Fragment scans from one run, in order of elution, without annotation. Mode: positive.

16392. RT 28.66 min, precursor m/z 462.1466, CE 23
{"peak_mz": [60.9397, 87.9467, 89.0069, 122.0942, 264.7032, 283.7440, 423.3254], "int": [100, 76, 74, 77, 88, 84, 77]}

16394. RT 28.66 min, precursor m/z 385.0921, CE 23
{"peak_mz": [52.9361, 68.9086, 121.8673, 142.0727, 323.9039, 338.6617, 385.0913], "int": [15, 15, 19, 16, 16, 15, 100]}

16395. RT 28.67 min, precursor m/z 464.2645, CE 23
{"peak_mz": [73.9722, 101.9153, 109.8995, 159.8985, 206.0366, 212.1960, 289.2729, 318.8172, 395.9584], "int": [88, 86, 90, 84, 95, 86, 100, 95, 98]}

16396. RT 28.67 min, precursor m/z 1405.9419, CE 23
{"peak_mz": [147.2896, 154.3020, 213.6775, 228.6251], "int": [86, 93, 81, 100]}

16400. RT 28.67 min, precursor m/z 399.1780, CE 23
{"peak_mz": [60.0289, 309.9367, 357.0628, 399.1777], "int": [2, 2, 3, 100]}

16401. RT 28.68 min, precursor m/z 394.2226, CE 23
{"peak_mz": [76.4630, 80.7972, 114.5669, 117.6061, 376.7105], "int": [82, 91, 84, 93, 100]}

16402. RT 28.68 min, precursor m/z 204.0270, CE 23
{"peak_mz": [88.9779, 113.0268, 113.8603, 204.0267], "int": [15, 9, 12, 100]}

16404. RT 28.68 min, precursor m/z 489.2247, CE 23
{"peak_mz": [71.0812, 80.0909, 101.1324, 132.9789, 264.9116, 328.7979, 418.9971, 489.2256], "int": [6, 7, 6, 7, 7, 6, 10, 100]}

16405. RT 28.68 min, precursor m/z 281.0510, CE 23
{"peak_mz": [50.9158, 82.0190, 88.9047, 281.0506], "int": [68, 65, 64, 100]}

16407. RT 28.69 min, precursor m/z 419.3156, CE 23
{"peak_mz": [51.9321, 59.9255, 70.9763, 202.0657, 245.7653, 400.8897], "int": [45, 54, 47, 100, 45, 46]}

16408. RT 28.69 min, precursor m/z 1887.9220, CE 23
{"peak_mz": [175.1035, 313.4412, 349.5788, 360.2627, 361.8885], "int": [95, 82, 83, 100, 98]}

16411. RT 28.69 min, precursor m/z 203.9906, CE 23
{"peak_mz": [132.9041, 157.1804, 202.0657, 203.9906], "int": [12, 11, 20, 100]}

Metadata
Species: Homo sapiens
MS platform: Thermo Orbitrap Exploris 240
Run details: time: 48 hours post infection; material: cultured fibroblast cells; treatment: HCMV infection (TB40/E-GFP); strain: HFF-hTERT fibroblasts; chromatography: Reversed phase; Phenomenex Kinetex C18 (100 x 2.1mm,2.6um)
Project: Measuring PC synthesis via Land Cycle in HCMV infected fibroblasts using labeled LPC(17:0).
